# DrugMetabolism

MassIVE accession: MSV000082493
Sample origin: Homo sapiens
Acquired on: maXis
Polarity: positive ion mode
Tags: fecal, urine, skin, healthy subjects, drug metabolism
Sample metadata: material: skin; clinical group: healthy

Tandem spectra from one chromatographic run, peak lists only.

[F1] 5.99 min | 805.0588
87.0412 1.79%
89.0536 1.53%
110.0671 1.02%
115.0738 1.23%
133.0845 2.78%
146.0954 0.96%
195.1516 1.14%
221.1391 1.17%
245.2204 1.02%
281.2464 9.75%
282.2531 3.95%
309.2795 1.35%
314.2797 0.96%
325.2745 1.41%
349.1836 2.03%
371.2449 1.56%
428.2947 0.99%
447.3060 1.17%
476.3315 1.08%
529.3571 1.08%
585.3915 0.99%
725.5186 2.33%
726.0115 2.24%
727.0257 1.67%
734.8270 1.41%
772.0765 1.32%
788.9435 1.20%
801.5133 1.82%
801.5976 1.67%
802.0799 11.78%
802.5280 1.62%
802.5798 11.24%
802.8665 1.91%
803.0854 8.71%
803.2215 1.88%
805.0569 100.00%

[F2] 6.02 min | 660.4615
101.0927 8.36%
117.0876 22.67%
157.1043 9.35%
159.1362 10.77%
186.1197 15.16%
228.8187 15.72%
233.1738 18.55%
247.8282 19.12%
248.1673 9.63%
267.1726 8.36%
269.2438 8.22%
273.1870 14.16%
305.8709 15.87%
313.1959 8.50%
350.2014 8.07%
351.2328 10.63%
380.2474 17.70%
389.2604 9.35%
409.2645 21.39%
409.7716 12.18%
438.2932 14.03%
438.8001 14.45%
447.2868 16.99%
467.3077 21.53%
467.8067 11.33%
496.3255 18.98%
506.3391 10.20%
524.8441 8.22%
525.3409 16.58%
603.4055 10.06%
612.4299 8.92%
621.4173 12.61%
657.4890 100.00%
658.4282 9.91%
658.4890 34.69%
658.9293 8.36%

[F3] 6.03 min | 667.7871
99.0758 4.12%
108.0827 5.89%
115.0733 4.69%
117.0854 9.06%
118.0899 3.42%
137.1055 4.82%
157.1195 4.44%
166.1276 3.04%
171.1339 3.36%
175.0900 5.26%
175.1255 3.74%
186.1191 2.98%
193.7711 5.20%
195.1463 5.45%
221.1510 3.42%
233.1723 9.76%
244.1635 2.91%
267.1816 4.75%
273.1924 3.30%
291.2160 4.75%
351.7359 3.04%
365.1396 5.39%
409.2580 3.80%
429.0908 2.98%
503.3313 4.44%
664.5013 5.07%
664.5612 3.99%
665.4780 9.89%
665.5315 5.26%
665.8088 2.91%
666.0112 3.04%
667.7882 100.00%

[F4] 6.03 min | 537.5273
281.2946 33.96%
282.2800 100.00%
283.2817 16.50%
299.3049 68.65%
300.3080 8.70%
534.3826 4.29%
535.3886 3.85%
537.5333 82.76%

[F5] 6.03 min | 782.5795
89.0541 15.93%
117.0873 12.25%
133.0853 7.04%
135.1169 5.82%
137.1031 4.90%
155.1006 5.51%
163.1404 5.82%
175.1343 7.81%
177.1086 16.09%
217.1207 7.50%
219.2087 7.81%
224.1703 4.90%
228.1226 6.12%
229.1461 5.36%
233.1686 8.88%
237.2129 6.43%
245.2177 4.90%
263.2533 5.51%
281.2452 100.00%
282.2526 9.19%
300.2245 5.36%
307.2621 7.04%
309.2801 9.96%
365.1284 5.67%
401.2431 5.97%
529.3054 5.36%
619.4203 5.21%
624.5519 6.43%
641.4049 5.97%
778.2521 6.12%
779.4628 5.82%
779.5344 10.26%
779.5581 11.34%
780.0649 28.34%
780.5418 19.15%
781.0605 16.23%

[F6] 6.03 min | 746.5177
81.0272 9.68%
89.0530 8.32%
99.0758 11.55%
101.0950 8.49%
117.0932 11.04%
133.0837 8.66%
157.0985 6.79%
159.1370 16.13%
175.1342 23.94%
177.1129 22.41%
186.1225 14.26%
206.1304 7.64%
215.1489 18.16%
244.1640 16.81%
255.2306 23.10%
256.2342 9.84%
283.2620 17.82%
285.9160 6.79%
293.1651 6.62%
309.2767 29.37%
313.1924 7.47%
331.2255 10.53%
360.2479 12.90%
361.3435 6.62%
503.3192 7.30%
505.3335 10.36%
621.4117 10.02%
743.4957 11.21%
743.5494 12.40%
744.1932 7.47%
744.4709 7.98%
744.5466 10.69%
744.6126 7.47%
744.8435 100.00%
744.9938 8.15%

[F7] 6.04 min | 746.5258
87.0391 15.91%
115.0717 10.85%
117.0879 24.58%
135.0871 7.59%
157.1002 17.89%
157.1251 14.46%
175.1323 21.51%
186.1212 22.77%
215.1462 23.86%
233.1735 10.31%
244.1692 21.33%
255.2303 7.59%
273.1898 15.73%
283.2716 14.64%
296.9778 8.68%
302.2071 22.60%
309.2783 24.95%
331.2051 7.96%
337.0992 8.14%
411.3557 7.77%
423.3655 8.68%
447.2986 11.39%
467.3096 14.64%
505.3360 8.86%
563.3632 15.73%
679.4623 14.28%
737.4995 10.85%
738.5101 10.48%
743.1945 8.32%
743.5264 11.75%
744.4412 10.67%
744.5087 17.89%
744.5771 19.70%
744.8421 100.00%
744.9241 12.83%
744.9995 14.28%

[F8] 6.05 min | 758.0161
89.0547 4.64%
99.0769 3.43%
108.0812 3.64%
117.0873 5.57%
133.0860 3.50%
159.1368 2.71%
184.0716 3.29%
186.1209 6.21%
188.1087 2.43%
207.1479 3.07%
233.1705 2.50%
244.1670 4.93%
255.2304 2.71%
260.2364 3.57%
273.1869 2.57%
281.2480 12.14%
309.2778 7.79%
329.1941 2.93%
389.2845 2.64%
411.3842 3.50%
416.2596 2.50%
425.3340 2.43%
457.3124 3.71%
591.4653 2.57%
591.4968 2.71%
726.1360 2.50%
726.5165 2.57%
746.5215 3.29%
750.7715 2.50%
754.4949 4.21%
754.5922 3.21%
755.0351 5.64%
755.5374 12.64%
758.0195 100.00%

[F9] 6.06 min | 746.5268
89.0567 11.42%
99.0757 20.71%
117.0857 25.14%
159.1360 10.86%
175.1332 33.71%
185.1167 19.42%
186.1255 38.84%
206.1384 17.85%
215.1418 28.43%
233.1712 19.42%
235.1555 13.28%
243.1562 9.28%
244.1637 16.56%
255.2303 12.57%
273.1884 25.57%
283.2667 10.14%
302.2042 27.00%
302.7123 9.14%
309.2782 13.71%
331.7298 10.99%
387.2332 10.57%
389.2483 9.00%
445.2723 8.85%
447.2928 19.42%
467.3071 11.14%
505.3341 22.14%
563.3768 17.99%
621.4126 9.00%
679.4478 13.14%
680.4603 11.42%
737.4988 8.85%
743.5358 17.99%
743.8734 8.57%
744.5250 10.99%
744.8427 100.00%
746.5289 26.00%

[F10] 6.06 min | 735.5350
87.0408 20.31%
99.0774 15.01%
101.0912 34.23%
108.0820 44.58%
117.0888 52.78%
133.0863 12.36%
137.1048 26.71%
146.1100 12.59%
157.1031 12.59%
157.1190 21.63%
166.1273 47.24%
175.1295 100.00%
177.1094 14.79%
195.1440 21.85%
204.1530 42.16%
233.1736 81.88%
234.1743 19.42%
255.2339 19.87%
262.1930 37.52%
263.1958 13.02%
267.1761 18.32%
291.2126 14.12%
309.2808 48.34%
310.2843 15.67%
367.2676 15.45%
429.2854 15.23%
496.8271 23.40%
525.8495 15.01%
583.3723 12.59%
731.5676 14.12%
732.0025 14.79%
732.4683 13.02%
733.0153 16.11%
733.1463 15.23%
733.4906 33.33%
733.5791 12.36%

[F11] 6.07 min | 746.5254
81.0277 18.23%
99.0776 20.88%
101.0921 19.12%
115.0710 24.18%
117.0870 27.60%
157.1021 13.04%
157.1172 17.09%
175.1316 39.39%
177.1173 15.83%
185.1161 14.43%
186.1238 96.44%
214.1380 19.12%
215.1437 46.85%
233.1733 38.35%
234.1777 14.31%
243.1627 13.42%
244.1664 51.26%
273.1893 62.05%
273.6940 15.07%
289.1967 11.78%
302.2070 42.54%
309.2812 18.74%
313.1983 14.69%
331.2291 19.62%
360.2532 12.16%
389.2470 19.88%
390.2575 11.27%
447.2907 21.40%
504.3182 13.17%
505.3356 17.72%
563.3751 16.71%
621.4194 23.68%
679.4658 24.18%
737.4966 20.77%
743.5272 17.09%
744.8404 100.00%

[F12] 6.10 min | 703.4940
81.0229 2.26%
83.0773 1.72%
87.0375 2.20%
89.0543 2.58%
101.0622 1.72%
101.0898 4.19%
117.0877 4.08%
119.0820 2.10%
133.0874 2.31%
177.1154 3.27%
211.1666 1.61%
221.1323 1.93%
221.1606 1.77%
255.2301 16.92%
256.2318 2.47%
257.2437 2.20%
271.8382 1.61%
283.2636 5.53%
293.1550 1.88%
347.2682 1.77%
355.0670 3.49%
365.1390 6.02%
421.2739 1.77%
429.3765 3.44%
445.1114 2.47%
485.7970 1.66%
599.4574 1.66%
601.4376 1.88%
669.4090 1.83%
700.5398 3.06%
701.0178 12.30%
701.1367 2.47%
701.4225 1.61%
701.5143 28.08%
703.4980 100.00%

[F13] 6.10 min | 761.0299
101.0927 3.43%
117.0892 6.39%
133.0848 3.72%
175.1333 6.31%
281.2440 3.58%
309.2757 10.84%
757.0126 9.92%
757.5160 100.00%
758.0186 95.96%
758.5226 51.57%
759.0244 20.36%
761.0300 67.91%

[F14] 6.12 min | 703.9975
87.0394 2.18%
117.0851 2.49%
133.0833 4.10%
144.0602 1.97%
159.1358 2.86%
175.1327 3.17%
178.1235 3.63%
255.2308 10.90%
283.2612 10.85%
284.2700 2.65%
309.2789 3.01%
331.8622 1.82%
365.1364 10.74%
366.1410 2.65%
421.2403 1.71%
460.4147 1.56%
465.2915 1.66%
475.5638 1.61%
559.4104 1.97%
559.8946 1.56%
601.4251 2.91%
602.4332 1.92%
664.5481 1.56%
700.5197 2.54%
701.0150 9.92%
701.5157 32.81%
701.6289 2.86%
702.0087 6.39%
702.4056 1.82%
703.9980 100.00%

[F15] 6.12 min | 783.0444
89.0577 1.73%
121.0965 3.84%
125.1299 1.83%
141.0872 1.45%
155.0964 1.80%
159.1344 2.01%
166.1266 1.76%
171.1378 2.12%
175.1280 3.42%
184.0714 2.47%
217.1757 2.47%
219.2137 1.90%
243.1479 1.59%
281.2457 16.93%
282.2485 4.97%
283.2573 2.01%
309.2848 2.12%
333.1967 1.52%
350.2368 1.59%
353.2135 2.26%
366.1324 1.48%
393.2125 2.19%
437.2609 1.87%
497.3521 1.52%
588.5325 1.76%
589.5457 1.62%
751.5956 1.80%
779.5504 2.71%
780.0681 9.98%
780.1819 2.22%
780.5648 14.91%
781.0661 9.98%
781.4549 2.64%
781.5059 3.74%
783.0455 100.00%

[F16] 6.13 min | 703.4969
89.0536 1.71%
101.0918 2.50%
117.0860 1.82%
133.0834 3.49%
144.0813 1.33%
167.1059 1.44%
175.1332 1.59%
186.1250 1.67%
207.1423 1.97%
255.2318 4.81%
256.2353 2.58%
257.2370 1.90%
283.2602 2.73%
283.2775 2.80%
284.2607 1.33%
291.2197 1.29%
365.1355 8.94%
396.2187 1.29%
407.3366 1.90%
505.3788 1.40%
559.4122 1.97%
588.2639 1.33%
601.4341 5.61%
602.4401 2.50%
664.5139 1.74%
670.4614 1.78%
685.5004 1.63%
700.4043 1.33%
700.5312 1.55%
701.0260 10.61%
701.4576 2.39%
701.5212 15.00%
703.4933 100.00%

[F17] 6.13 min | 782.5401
85.0988 2.44%
89.0539 5.81%
117.0865 5.91%
133.0833 4.24%
171.1326 2.12%
175.1312 3.27%
177.1121 1.75%
199.1582 1.84%
257.1722 1.84%
263.2366 2.49%
270.7217 2.81%
281.2497 21.86%
282.2501 4.47%
309.2795 3.41%
309.3029 2.03%
317.2338 2.49%
325.2713 2.49%
337.1072 2.03%
365.1390 5.44%
414.3335 1.84%
503.3115 1.94%
588.5284 5.17%
606.5421 2.31%
619.3694 2.49%
704.0103 1.80%
737.4838 1.71%
750.5922 3.14%
780.0669 13.05%
780.5115 6.09%
780.5782 14.99%
782.5437 100.00%

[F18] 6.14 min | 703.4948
87.0708 2.24%
89.0554 1.92%
90.0596 1.56%
117.0883 2.20%
145.0998 2.04%
157.1178 2.16%
177.1120 2.12%
233.1785 3.20%
244.1666 1.76%
255.2309 11.77%
256.2350 2.32%
281.2744 1.64%
283.2651 7.45%
284.2659 1.60%
291.2175 1.48%
294.2025 1.48%
349.2551 1.68%
365.1362 14.34%
389.2687 1.84%
394.9105 1.92%
438.2816 1.72%
559.4093 2.24%
601.4183 4.85%
602.4318 1.56%
669.4832 2.08%
689.3589 1.64%
693.0030 2.60%
700.5065 1.88%
701.0276 9.53%
701.5189 34.20%
701.5714 3.00%
703.4969 100.00%

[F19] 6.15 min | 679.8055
89.0539 3.86%
133.0820 7.87%
161.1173 3.86%
166.0890 3.29%
177.1090 5.44%
215.1465 4.79%
217.1847 3.93%
227.8079 3.79%
232.1381 3.65%
233.1763 3.65%
234.1756 3.00%
255.2326 9.44%
256.2327 5.36%
267.1786 3.58%
283.2633 16.24%
291.2153 3.15%
329.1940 3.43%
337.1055 39.21%
338.1099 9.58%
365.1375 100.00%
366.1394 20.89%
387.2357 3.36%
409.2632 5.87%
447.3001 5.65%
467.3162 3.08%
676.7751 4.29%
677.4590 15.03%
677.4969 11.73%
677.5719 6.87%
678.1375 3.36%

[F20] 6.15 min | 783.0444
87.0408 2.65%
89.0526 2.22%
95.0841 2.75%
117.0864 3.76%
133.0855 3.08%
135.1201 2.60%
171.1451 2.80%
175.0973 2.07%
175.1354 3.42%
177.1091 3.61%
207.1452 1.83%
215.1490 1.88%
233.1504 2.65%
260.2381 5.49%
265.2059 1.93%
281.1385 1.88%
281.2486 19.32%
282.2448 2.31%
309.2761 3.13%
337.1093 1.98%
338.1021 2.22%
365.1320 7.32%
366.1452 2.60%
423.3567 2.17%
463.2061 2.75%
471.3324 1.83%
589.5434 1.88%
750.5887 2.02%
779.5102 2.89%
779.5785 2.89%
780.0679 16.86%
780.5634 14.12%
781.0682 4.63%
781.3537 1.98%
781.4890 6.75%
783.0485 100.00%

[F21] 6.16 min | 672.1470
81.0271 14.10%
83.0816 14.61%
87.0410 22.81%
99.0758 31.54%
101.0940 15.12%
108.0822 67.43%
115.0751 17.18%
117.0890 47.95%
137.1076 26.15%
159.1366 21.02%
166.1256 67.68%
175.1306 100.00%
186.1218 17.18%
195.1478 44.36%
206.1414 18.71%
215.1498 15.64%
215.1678 16.41%
217.1737 21.79%
224.1665 29.74%
233.1722 50.00%
259.8543 14.10%
260.1816 16.66%
273.1895 16.41%
291.2150 33.59%
349.2595 20.51%
389.2440 13.84%
423.3652 13.84%
424.3707 27.95%
483.3525 14.87%
563.3755 16.41%
564.3885 14.61%
621.3983 13.33%
668.4561 43.85%
669.4488 38.96%
669.5245 13.84%
669.9517 31.54%

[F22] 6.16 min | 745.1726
117.0868 17.11%
137.1050 8.98%
157.1193 11.36%
159.1344 7.29%
174.0708 8.84%
175.1317 20.06%
214.1355 5.33%
233.1786 5.47%
262.2551 6.31%
264.1750 5.61%
267.1800 5.75%
281.2539 8.42%
309.2781 18.52%
310.2608 6.59%
316.3094 5.61%
329.2455 5.47%
367.2735 6.17%
389.2513 13.46%
409.2738 5.75%
411.3603 6.73%
447.2961 11.64%
467.3038 8.70%
505.3305 9.68%
524.8463 5.89%
525.3474 5.47%
645.4418 13.88%
679.4509 6.87%
737.4847 9.68%
741.5122 7.29%
741.5768 8.42%
742.4888 36.04%
742.5910 10.24%
742.9920 27.08%
743.4978 41.80%
743.5811 7.86%
745.1747 100.00%

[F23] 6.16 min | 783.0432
89.0541 4.04%
117.0873 1.72%
122.1037 1.76%
133.0845 3.85%
144.0733 4.04%
147.0053 1.90%
157.1212 2.27%
171.1342 3.62%
175.1072 2.55%
175.1295 3.15%
177.1095 5.01%
184.0688 1.76%
186.1230 2.64%
281.2475 17.96%
282.2524 5.52%
307.2612 2.78%
325.2749 1.58%
337.1063 2.55%
365.1335 5.94%
366.1192 1.99%
413.3230 1.86%
441.3744 1.67%
472.3274 2.23%
659.4528 1.81%
694.4010 1.67%
703.5135 1.76%
750.5869 4.45%
779.5673 3.90%
780.0563 8.49%
780.2047 1.90%
780.5699 13.74%
781.0692 10.40%
781.1945 2.09%
781.5034 4.13%
783.0457 100.00%

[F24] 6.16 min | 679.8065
81.0252 6.16%
89.0561 3.53%
117.0894 7.22%
133.0807 11.28%
157.0982 3.68%
157.1177 3.91%
171.1322 5.26%
186.1263 5.71%
203.0854 3.53%
225.1680 3.46%
244.1640 3.76%
255.2327 14.59%
267.1808 4.14%
273.1758 3.91%
283.2613 21.88%
284.2591 6.84%
291.2173 3.46%
313.3123 3.53%
337.1038 42.77%
338.1072 14.59%
365.1377 100.00%
366.1418 27.73%
367.1413 4.36%
380.2470 5.71%
380.6707 3.61%
409.2714 3.76%
438.2837 6.99%
438.7992 6.09%
448.3158 3.99%
467.3071 4.06%
496.3333 3.53%
505.3341 6.39%
554.3812 4.36%
676.7798 5.94%
677.4907 13.54%
677.5668 8.12%

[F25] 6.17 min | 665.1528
81.0272 22.88%
99.0763 22.88%
101.0954 16.77%
103.0644 9.59%
108.0797 12.85%
115.0722 18.52%
117.0876 100.00%
118.0894 10.46%
124.0812 8.50%
133.0878 12.42%
137.1038 28.32%
159.1340 13.72%
171.1376 16.99%
175.1297 69.73%
176.1327 8.50%
189.0975 9.80%
193.1393 9.37%
193.7802 8.72%
204.1555 22.22%
217.1771 10.24%
233.1729 36.38%
234.1837 9.15%
291.2188 16.13%
348.2006 8.72%
365.1381 12.63%
423.3597 13.07%
607.3896 10.24%
661.4597 24.62%
661.6678 13.51%
661.9286 21.13%
662.1738 20.04%
662.4230 11.55%
662.4980 14.38%
662.9527 10.24%
663.4719 31.81%
663.5482 12.63%

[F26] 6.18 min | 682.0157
80.0486 3.69%
89.0567 7.12%
99.0767 3.43%
117.0879 4.58%
159.1338 3.11%
175.1281 3.62%
177.1102 6.68%
186.1225 3.69%
221.1364 4.20%
227.8115 4.32%
248.1703 5.79%
255.2333 22.75%
267.1732 3.11%
283.2637 19.64%
337.1056 37.65%
338.1053 9.53%
342.2119 3.37%
365.1375 100.00%
366.1412 27.86%
367.1468 3.37%
380.2426 4.58%
408.2566 3.31%
409.2649 4.13%
437.2780 5.79%
438.2778 5.40%
447.2831 3.18%
467.3171 4.32%
495.3256 4.07%
506.3374 3.81%
525.3483 5.34%
583.8894 3.18%
678.5726 7.06%
679.4642 4.00%
679.5091 3.62%
679.5562 8.07%
680.5060 4.26%

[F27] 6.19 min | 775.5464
99.0749 13.53%
115.0752 15.31%
117.0897 30.96%
157.1022 18.69%
157.1179 15.66%
175.1287 11.03%
177.1160 9.43%
179.1442 10.32%
185.1195 9.61%
186.1201 28.64%
206.1385 14.59%
215.1436 55.71%
233.1736 25.98%
244.1659 31.32%
267.1767 9.78%
267.8557 9.97%
273.1887 29.17%
281.2478 100.00%
282.2541 16.02%
302.2056 21.35%
309.2786 22.95%
331.2229 19.40%
337.1075 15.48%
371.2401 16.91%
372.2491 14.06%
389.2591 10.14%
411.3579 10.32%
447.2919 12.63%
505.3287 11.21%
507.3306 11.74%
583.4032 13.34%
621.4177 32.37%
679.4597 17.26%
772.0385 10.68%
772.5670 20.29%
773.5660 33.11%

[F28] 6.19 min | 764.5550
89.0542 5.13%
99.0723 6.08%
99.0831 4.84%
101.0923 6.46%
108.0824 20.42%
115.0710 13.20%
117.0746 5.98%
117.0898 21.28%
133.0845 5.70%
137.1055 14.15%
141.1623 5.41%
157.1215 7.12%
166.1242 9.21%
173.1160 4.84%
175.1317 36.57%
177.1126 13.01%
195.1462 11.21%
195.8049 7.12%
219.2114 5.03%
233.1716 34.47%
281.2460 47.39%
282.2513 16.24%
291.2150 9.50%
309.1982 5.32%
309.2779 11.21%
337.1127 5.51%
349.2570 12.54%
349.7667 7.41%
368.2739 4.75%
760.5334 60.89%
760.6022 7.03%
761.0287 100.00%
761.5329 58.11%
762.0385 20.32%
762.1231 6.17%
762.5528 12.06%

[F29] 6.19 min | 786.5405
117.0902 3.98%
281.2464 4.70%
365.1356 3.92%
704.0071 4.46%
782.5443 83.89%
783.0453 100.00%
783.5477 56.40%
783.8775 4.96%
784.0494 17.83%
784.2037 4.41%
784.5458 6.68%
786.5396 40.67%

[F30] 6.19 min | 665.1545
87.0401 17.10%
99.0778 26.27%
101.0910 22.40%
102.0948 8.96%
108.0828 62.30%
115.0715 17.31%
117.0884 100.00%
118.0957 10.39%
137.1032 39.50%
157.1198 15.69%
166.1286 21.59%
175.1323 48.88%
195.1483 11.41%
207.1345 7.74%
231.1591 10.59%
233.1747 54.20%
234.1765 16.91%
262.1991 17.72%
291.2207 21.79%
325.2023 11.00%
423.3799 7.94%
467.8177 9.98%
495.2701 7.94%
551.3339 11.61%
563.4014 8.55%
583.3646 8.35%
607.3934 12.42%
661.4236 20.97%
661.5024 10.59%
661.6746 25.46%
661.9409 32.37%
662.1096 10.80%
662.4473 13.44%
662.6690 9.98%
663.4572 42.58%
663.5635 19.56%
